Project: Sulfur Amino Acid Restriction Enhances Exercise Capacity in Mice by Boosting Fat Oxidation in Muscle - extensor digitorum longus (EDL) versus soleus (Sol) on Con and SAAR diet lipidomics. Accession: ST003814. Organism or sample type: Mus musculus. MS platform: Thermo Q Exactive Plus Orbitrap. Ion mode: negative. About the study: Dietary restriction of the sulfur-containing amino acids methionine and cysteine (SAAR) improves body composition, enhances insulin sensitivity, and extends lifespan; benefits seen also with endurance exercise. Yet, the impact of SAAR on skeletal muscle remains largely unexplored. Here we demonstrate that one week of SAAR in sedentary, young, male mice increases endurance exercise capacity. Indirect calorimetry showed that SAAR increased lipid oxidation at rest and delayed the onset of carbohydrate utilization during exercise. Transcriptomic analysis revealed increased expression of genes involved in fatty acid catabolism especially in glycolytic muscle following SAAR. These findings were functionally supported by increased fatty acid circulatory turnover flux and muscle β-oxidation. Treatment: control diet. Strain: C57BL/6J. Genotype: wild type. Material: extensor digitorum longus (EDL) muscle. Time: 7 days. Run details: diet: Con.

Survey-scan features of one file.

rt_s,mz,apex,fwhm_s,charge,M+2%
789,818.534,3.2e6,8,1,17
789,826.538,2.4e6,10,1,19
789,808.492,1.3e6,11,1,15
790,672.293,1.2e7,10,1,5
790,734.477,5.4e6,10,1,-
790,832.550,4.3e6,10,1,-
790,655.422,1.4e6,8,1,-
791,838.561,2.3e7,21,1,-
791,784.492,7.8e6,12,1,13
793,311.296,1.4e8,10,1,2
793,743.631,9.3e7,12,1,13
793,746.606,3.4e7,12,1,13
793,719.587,3.2e7,12,1,35
793,995.912,6.1e6,7,1,25
793,843.592,5.4e6,14,1,25
793,797.603,2.1e6,15,1,16
793,729.616,2.0e6,18,1,15
793,623.598,1.5e6,7,1,-
793,393.299,1.4e6,10,1,-
797,764.545,5.7e7,10,1,11
797,848.545,3.9e6,12,1,-
798,814.561,3.4e7,19,1,14
800,936.576,2.0e6,8,1,20
800,579.536,1.8e6,11,1,-
802,760.493,4.0e7,11,1,13
802,850.561,1.1e7,8,1,19
802,802.561,4.6e6,10,1,12
802,337.311,2.3e6,8,1,-
804,381.374,4.8e6,11,1,4
804,912.575,3.5e6,10,1,-
804,787.596,3.0e6,10,1,15
805,549.525,7.1e6,10,1,7
805,736.493,2.6e6,11,1,-
805,826.561,2.6e6,10,1,19
805,712.493,2.0e6,14,1,11
805,970.578,1.4e6,10,1,20
807,888.576,6.0e7,10,1,17
808,764.604,1.5e6,25,1,6
809,840.577,2.2e7,11,1,14
809,864.576,2.0e7,15,1,16
811,788.546,2.2e6,15,1,-
813,682.335,2.6e6,12,1,6
813,775.551,1.5e6,10,-,-
813,776.548,1.4e6,12,1,-
815,790.561,1.3e8,12,1,13
815,834.505,6.5e6,8,1,14
815,872.563,2.1e6,12,1,-
815,766.516,1.5e6,12,1,31
816,876.576,4.4e6,10,1,14
816,775.598,2.5e6,8,1,11
816,938.592,1.6e6,10,1,20
818,700.325,5.6e7,10,1,5
818,409.311,1.7e6,10,1,-
818,748.493,1.7e6,8,1,-
818,828.576,1.7e6,11,1,15
818,810.544,1.3e6,11,1,-
818,686.310,1.3e6,10,1,39
819,810.508,4.4e6,14,1,-
819,852.576,2.3e6,11,1,17
819,666.240,1.4e6,10,1,36
820,690.284,1.7e7,10,1,5
820,762.601,1.1e7,10,1,-
820,891.594,2.5e6,10,1,7
822,868.511,1.5e6,7,1,15
823,778.562,3.9e6,7,1,12
825,672.273,4.3e6,8,1,-
825,325.311,3.4e6,11,1,-
825,282.280,2.8e6,8,1,-
825,834.530,1.3e6,8,1,-
826,786.508,1.1e8,14,1,-
826,946.579,1.5e6,12,1,19
827,864.576,2.5e8,12,1,-
827,738.508,8.2e6,12,1,12
829,688.493,7.6e6,10,1,11
830,850.561,2.1e6,12,1,-
831,836.524,1.1e8,11,1,16
831,816.577,7.8e7,12,1,14
831,774.509,1.1e7,11,1,15
831,662.328,1.7e6,10,1,-
833,840.576,7.8e7,11,1,-
834,409.311,2.2e7,8,1,5
836,680.318,2.9e6,10,1,-
836,686.310,2.1e6,8,1,-
837,788.518,1.8e7,22,1,-
837,745.610,4.5e6,12,-,-
837,729.616,2.6e6,14,1,16
837,732.497,1.3e6,7,1,15
838,812.524,3.0e7,6,1,14
838,854.570,1.3e7,8,1,18
838,790.538,1.1e7,7,1,13
838,744.498,5.1e6,7,1,16
838,936.552,2.3e6,10,1,61
838,830.569,1.6e6,7,1,-
840,890.591,2.2e7,11,1,-
840,834.530,2.6e6,8,1,-
840,804.578,2.3e6,12,1,34
840,742.540,1.8e6,8,1,13
840,738.582,1.4e6,7,-,-
844,762.509,3.5e8,12,1,13
844,866.591,5.4e7,12,1,16
844,916.606,3.2e6,11,1,18
844,515.410,1.6e6,10,1,-
844,774.636,1.4e6,11,1,-
845,771.661,3.4e6,15,1,16
847,700.325,1.1e8,10,1,5
847,789.612,2.6e7,11,1,12
847,714.508,1.2e7,11,1,10
847,312.291,2.1e6,10,1,-
847,703.299,1.4e6,10,1,15
847,640.304,1.3e6,10,1,-
848,738.509,1.8e7,10,1,-
849,770.513,1.0e7,10,1,13
849,452.094,5.9e6,10,1,60
851,842.592,3.4e7,12,1,16
851,682.335,3.8e6,10,1,7
851,862.539,2.0e6,8,1,-
852,792.576,6.8e7,10,1,12
852,409.405,4.0e6,12,1,4
854,621.583,1.4e6,10,1,11
855,788.524,1.9e8,12,1,14
855,764.607,1.3e6,21,-,-
856,759.627,2.2e7,30,1,15
856,848.581,1.6e7,10,1,-
856,878.591,5.8e6,10,1,20
856,746.607,4.5e6,28,-,-
856,870.527,1.3e6,10,1,11
858,339.327,2.6e7,8,1,3
858,740.524,1.0e7,12,1,12
858,830.591,2.4e6,15,1,15
858,854.592,2.1e6,10,1,18
859,765.528,1.7e7,12,1,5
859,824.580,1.8e6,11,1,-
862,838.539,3.0e7,10,1,15
862,591.572,3.9e6,10,1,11
863,772.530,2.1e6,7,1,-
865,818.592,2.0e8,12,1,14
865,744.556,1.6e6,17,1,-
866,900.594,2.1e6,12,1,15
866,794.547,1.8e6,11,1,35
866,690.509,1.6e6,10,1,-
867,517.426,1.8e7,7,1,7
869,850.593,3.5e6,24,1,-
869,814.539,3.4e6,12,-,-
869,423.421,3.2e6,14,1,4
870,776.523,1.4e7,12,1,13
873,746.513,4.1e8,10,1,13
873,828.515,2.8e6,10,1,18
873,815.541,1.7e6,12,-,-
873,803.629,1.7e6,11,1,15
874,718.315,2.1e8,11,1,6
874,694.271,2.5e7,10,1,31
874,762.599,1.3e7,12,1,13
874,312.291,4.6e6,11,1,3
874,311.169,4.5e6,8,1,5
874,421.226,4.5e6,11,1,5
874,325.184,4.1e6,8,1,5
874,721.289,3.7e6,8,1,-
874,339.200,3.1e6,8,1,5
874,742.633,2.9e6,12,-,-
874,297.153,2.5e6,8,1,8
874,265.148,2.4e6,8,1,7
874,284.267,2.3e6,14,1,-
874,747.169,2.0e6,12,1,-
874,752.524,1.6e6,8,1,13
874,256.236,1.6e6,14,1,-
874,864.555,1.5e6,10,1,-
876,722.513,3.7e7,8,1,-
876,698.514,1.1e7,8,1,12
876,747.605,2.8e6,14,-,-
876,715.613,2.3e6,42,1,-
876,577.448,1.3e6,10,1,-
877,716.524,1.8e7,10,1,11
877,599.501,1.4e6,8,1,-
877,501.395,1.4e6,10,1,-
878,596.526,6.8e6,12,1,8
878,572.481,1.7e6,10,1,29
880,776.580,1.7e6,12,1,-
880,974.610,1.4e6,14,1,22
881,892.607,1.1e8,11,1,17
881,772.529,7.4e7,11,1,14
881,814.333,1.8e6,29,1,7
884,844.608,4.9e7,18,1,15
885,868.607,4.8e7,11,1,17
885,749.533,2.3e7,10,1,6
887,724.529,6.6e6,10,1,12
888,353.343,4.8e6,8,1,3
888,832.607,4.0e6,8,1,15
888,761.533,2.0e6,21,-,-
890,840.554,2.6e6,8,1,13
892,804.611,1.3e6,15,1,13
894,622.542,1.8e7,12,1,10
894,598.497,2.7e6,11,1,35
894,562.521,1.6e6,12,1,10
895,790.539,4.5e8,12,1,14
895,625.516,6.7e6,11,1,9
895,789.823,2.5e6,12,-,-
895,853.534,1.3e6,12,1,19
896,637.360,9.9e6,10,1,21
898,742.540,2.1e7,12,1,12
898,760.530,4.0e6,21,-,-
899,766.540,5.5e7,11,1,-
899,817.642,2.0e6,15,1,-
902,642.568,2.3e6,10,1,6
902,543.442,1.5e6,11,1,-
903,816.554,6.6e6,11,1,16
903,872.542,2.7e6,19,1,-
903,663.629,1.5e6,10,1,12
905,595.542,1.9e7,11,1,9
905,870.623,8.0e6,11,1,16
905,820.607,6.6e6,10,1,14
905,723.663,2.9e6,50,1,-
905,598.517,2.8e6,11,1,9
905,613.517,2.6e6,8,1,11
905,830.635,1.8e6,11,1,17
905,783.560,1.5e6,8,1,19
906,832.324,1.3e7,11,1,8
906,610.542,9.6e6,8,1,9
906,586.497,1.3e6,10,1,30
908,700.530,3.0e7,10,1,11
908,793.557,1.7e7,11,1,5
908,906.623,1.9e6,11,1,19
908,876.612,1.5e6,10,1,-
910,563.342,5.7e7,10,1,15
910,762.545,1.6e6,11,1,12
912,451.452,3.6e6,15,1,7
913,846.624,4.4e7,10,1,15
913,633.619,3.2e6,10,1,11
913,928.626,1.6e6,8,1,18
913,561.453,1.3e6,10,1,-
913,822.578,1.3e6,10,1,41
915,768.555,7.5e6,8,1,13
916,726.545,3.9e7,11,1,12
916,367.358,1.5e7,8,1,3
916,869.675,6.7e6,10,1,17
916,860.590,2.0e6,40,-,-
916,718.540,1.5e6,8,1,8
917,804.555,1.4e7,11,1,13
917,697.506,2.5e6,11,1,-
919,739.658,7.3e6,47,1,-
920,774.545,1.3e8,11,1,-
920,759.627,3.7e7,43,1,14
921,715.602,2.0e6,7,-,-
921,649.505,1.9e6,12,1,9
921,780.554,1.4e6,10,1,15
921,621.474,1.4e6,18,1,-
923,545.457,2.2e7,8,1,8
923,856.548,3.0e6,14,1,-
923,746.347,2.5e6,7,1,7
923,896.638,1.7e6,14,1,-
924,750.545,1.6e7,11,1,-
924,859.588,2.9e6,40,-,-
924,465.468,2.2e6,11,1,6
927,744.556,1.2e7,11,1,11
927,605.479,2.1e6,10,1,10
927,800.560,1.9e6,10,1,-
928,872.639,3.2e6,12,1,18
930,624.558,3.0e8,11,1,10
930,627.532,6.7e7,15,1,9
930,600.513,5.4e7,15,1,31
930,564.537,2.6e7,11,1,8
930,724.520,7.5e6,11,1,-
930,610.543,4.6e6,11,1,10
930,678.529,4.2e6,11,1,9
930,704.551,1.4e6,21,1,-
931,723.521,2.2e6,10,-,-
931,625.065,2.0e6,8,1,11
931,714.545,1.8e6,10,1,15
931,820.776,1.4e6,11,1,16
933,776.560,2.8e7,17,1,-
933,794.571,6.8e6,14,1,13
933,858.563,1.7e6,14,1,-
934,699.604,3.1e6,10,1,-
935,675.521,2.4e6,7,1,11
939,735.582,2.8e7,17,1,38
939,778.570,5.4e6,14,1,10
939,715.615,5.1e6,17,1,38
939,842.630,2.6e6,7,1,34
939,866.673,1.8e6,11,1,16
941,818.571,9.5e6,8,1,18
941,719.588,7.8e6,14,1,36
941,421.227,4.6e6,11,1,4
941,311.169,4.0e6,8,1,8
941,770.571,3.8e6,10,1,12
941,601.462,3.7e6,7,1,33
941,325.185,3.6e6,8,1,7
941,752.560,3.0e6,8,1,-
941,339.200,2.8e6,8,1,9
941,625.506,2.4e6,11,1,-
941,265.148,2.3e6,8,1,-
941,297.153,2.1e6,8,1,11
942,702.546,9.0e6,7,1,-
942,788.561,5.0e6,8,1,10
942,821.632,4.6e6,7,1,50
942,726.638,1.7e6,21,-,-
942,806.572,1.4e6,7,1,-
944,845.677,2.7e7,10,1,14
944,746.606,1.1e7,18,1,14
944,844.587,5.3e6,7,1,15
944,381.374,4.8e6,11,1,5
944,848.651,3.2e6,12,1,23
944,927.679,1.9e6,10,1,18
944,718.575,1.6e6,17,-,-
945,762.601,3.3e7,22,1,13
945,626.574,5.9e6,8,1,9
945,629.549,4.1e6,7,1,9
945,641.548,4.0e6,14,1,10
945,602.529,3.1e6,7,1,34
945,614.530,3.1e6,15,1,33
946,834.624,8.4e6,8,1,37
946,742.632,5.4e6,24,-,-
946,847.647,2.7e6,13,-,-
946,705.678,2.4e6,8,1,14
948,871.692,4.1e7,11,1,16
948,861.643,4.0e6,10,1,18
948,953.695,2.8e6,13,1,19
949,858.669,1.5e7,10,1,16
949,798.645,4.6e6,10,1,14
949,859.589,2.3e6,31,-,-
951,738.346,2.5e6,11,1,9
952,623.574,1.9e7,11,1,10
952,626.548,5.0e6,10,1,7
952,599.530,2.0e6,11,1,32
953,728.561,3.8e7,10,1,11
953,699.522,2.7e7,10,1,-
953,638.574,8.2e6,15,1,9
953,884.683,2.8e6,13,1,-
955,825.604,3.3e6,10,1,22
955,751.575,2.4e6,39,-,-
955,810.564,2.3e6,11,1,15
956,651.521,7.0e6,11,1,10
956,675.522,2.2e6,10,1,-
958,778.575,5.1e6,10,1,19
959,874.657,2.3e6,13,1,-
959,675.667,2.2e6,10,1,13
960,725.537,9.4e6,10,1,-
960,847.692,1.7e6,11,1,14
962,842.674,4.5e6,10,1,14
962,818.629,2.1e6,10,1,35
963,874.709,1.6e6,10,1,-
964,802.576,9.6e6,10,1,-
964,701.537,6.6e6,8,1,13
964,493.499,2.6e6,14,1,8
964,836.641,1.6e6,10,1,43
966,868.689,1.1e7,10,1,18
966,859.692,8.8e6,11,1,29
966,677.537,6.7e6,11,1,12
966,844.645,4.4e6,11,1,45
966,707.668,2.2e6,13,1,13
966,871.663,1.8e6,8,-,-
967,772.587,1.5e6,11,1,14
970,395.390,7.5e6,10,1,4
970,872.685,4.8e6,10,1,-
970,848.640,2.2e6,10,1,37
971,610.579,1.4e6,10,1,10
973,727.553,1.6e6,11,-,-
974,730.612,2.2e6,13,1,13
974,804.589,1.8e6,20,1,-
974,655.564,1.6e6,10,1,-
976,627.522,1.5e7,10,1,9
976,727.637,1.4e7,14,1,13
976,652.589,6.5e6,11,1,-
976,671.529,2.6e6,10,1,9
976,603.477,2.2e6,10,1,32
976,674.504,1.7e6,10,1,-
976,507.515,1.5e6,34,1,9
983,856.689,2.1e6,10,1,15
983,629.493,2.0e6,8,1,30
984,653.537,1.9e7,10,1,10
984,697.545,1.7e6,10,1,10
985,849.663,2.7e6,11,1,44
985,955.710,2.0e6,10,1,17
985,678.605,1.9e6,14,1,16
987,873.708,2.4e7,11,1,17
988,654.605,5.9e6,10,1,11
988,683.527,4.0e6,10,1,-
988,657.580,1.6e6,8,1,10
990,886.699,3.2e7,11,1,18
990,826.677,8.3e6,11,1,17
990,889.672,5.3e6,10,1,17
991,862.655,1.2e7,10,1,41
991,968.702,2.8e6,11,1,19
991,707.596,2.0e6,10,1,14
992,704.621,8.5e6,11,1,13
994,409.405,3.7e6,11,1,4
994,769.351,1.6e6,11,1,9
994,756.592,1.4e6,11,1,-
995,651.605,9.7e6,11,1,11
995,727.553,8.0e6,8,1,-
995,766.377,7.0e6,13,1,9
995,679.553,6.8e6,13,1,9
997,666.605,1.7e6,8,1,9
999,703.553,1.3e7,10,1,12
999,717.714,1.6e6,10,1,16
1001,902.686,2.1e6,11,1,16
1001,566.552,1.5e6,10,1,9
1001,810.681,1.5e6,10,1,15
1002,870.705,2.0e7,10,1,17
1002,846.661,8.6e6,10,1,40
1002,873.679,3.1e6,10,1,16
1002,952.708,1.8e6,10,1,18
